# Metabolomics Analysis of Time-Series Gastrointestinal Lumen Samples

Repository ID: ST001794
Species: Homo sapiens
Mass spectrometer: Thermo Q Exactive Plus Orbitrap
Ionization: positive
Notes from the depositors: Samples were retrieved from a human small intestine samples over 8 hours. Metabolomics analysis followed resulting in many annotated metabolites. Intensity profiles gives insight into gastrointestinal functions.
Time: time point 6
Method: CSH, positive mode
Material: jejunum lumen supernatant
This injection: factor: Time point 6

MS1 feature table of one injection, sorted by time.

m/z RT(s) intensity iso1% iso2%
214.0308 695 7.4e5 - -
214.1487 697 7.9e5 - -
149.0239 697 2.3e6 - -
125.1078 698 6.6e5 - -
214.0343 700 9.1e5 - -
125.1078 703 6.1e5 8 -
214.1061 703 5.9e5 - -
435.3234 705 7.9e5 - -
420.8865 705 5.6e5 - -
729.6543 709 1.0e7 50 15
149.0239 709 5.6e6 9 -
752.7311 709 3.8e6 60 17
1436.3169 709 2.8e6 116 76
161.1330 709 1.7e6 18 -
243.2116 709 1.4e6 22 -
794.7781 709 1.4e6 68 23
147.1173 709 1.3e6 17 -
393.2919 709 1.1e6 - -
707.6731 709 1.0e6 52 -
257.2271 709 1.0e6 - -
181.1765 709 7.8e5 13 -
780.7619 709 5.6e5 73 -
369.3528 709 2.6e8 29 4
724.6992 709 1.2e8 53 15
391.2857 709 2.6e7 - -
1431.3645 709 2.6e7 115 61
1076.0194 709 3.6e6 78 35
181.1713 709 1.3e6 13 -
808.7931 709 1.2e6 55 18
1414.3389 709 1.2e6 115 56
159.1489 709 1.1e6 - -
159.0374 709 9.8e5 24 -
175.1488 709 9.8e5 23 -
214.1463 709 9.0e5 - -
135.1173 709 7.8e5 - -
219.2114 709 7.5e5 - -
181.4222 709 7.0e5 - -
259.2429 709 6.9e5 - -
279.1600 709 6.5e5 - -
159.2604 709 6.1e5 - -
447.3483 709 6.0e5 - -
287.2745 709 5.9e5 - -
203.1801 710 7.1e5 - -
392.2891 711 6.8e6 - -
141.0009 712 6.4e6 - -
214.1026 713 1.4e6 - -
436.3436 716 4.6e6 - -
413.2677 716 7.1e6 27 4
435.3233 716 9.8e5 - -
125.1078 717 7.1e5 - -
149.0239 719 3.8e6 - -
149.0239 722 4.4e6 - -
437.3471 722 1.3e6 - -
214.1500 722 6.7e5 - -
125.1078 723 7.8e5 - -
214.1000 724 1.2e6 - -
214.0309 724 7.4e5 - -
214.0342 724 9.2e5 13 -
214.0858 726 2.4e6 - -
214.1475 726 8.5e5 - -
135.1021 726 6.5e5 - -
149.0239 730 4.5e6 - -
131.1629 733 1.7e6 - -
125.1078 734 8.6e5 - -
149.0239 734 5.2e6 - -
296.2596 734 1.3e6 - -
241.1744 735 5.6e5 - -
214.0859 736 2.7e6 - -
214.1471 738 8.6e5 - -
159.0116 738 2.4e6 8 5
149.0239 739 4.6e6 - -
338.3430 739 8.1e5 - -
301.1956 740 6.1e5 - -
125.1078 740 9.5e5 - -
280.2646 742 1.3e6 - -
385.3806 742 5.6e5 - -
478.3909 743 2.1e7 32 -
493.4099 743 4.8e6 - -
149.0239 743 4.6e6 - -
464.3752 743 2.1e6 31 -
282.2803 743 1.9e6 - -
369.3529 743 2.1e7 30 4
1045.0097 743 9.4e6 82 29
1115.0884 743 3.3e6 83 38
1049.9650 743 3.3e6 82 29
1129.1042 743 2.6e6 85 28
1027.9826 743 1.8e6 85 37
659.6365 743 1.3e6 44 14
1073.0391 743 8.1e5 74 28
383.3647 745 7.1e5 31 -
214.1061 747 5.9e5 - -
492.4066 750 1.5e7 - -
149.0240 750 4.9e6 - -
480.3974 750 1.3e6 - -
352.8989 751 5.7e5 - -
211.1944 753 5.9e5 - -
214.0336 754 8.5e5 - -
216.9235 755 1.1e6 - -
214.1506 755 7.1e5 - -
214.1477 755 8.8e5 - -
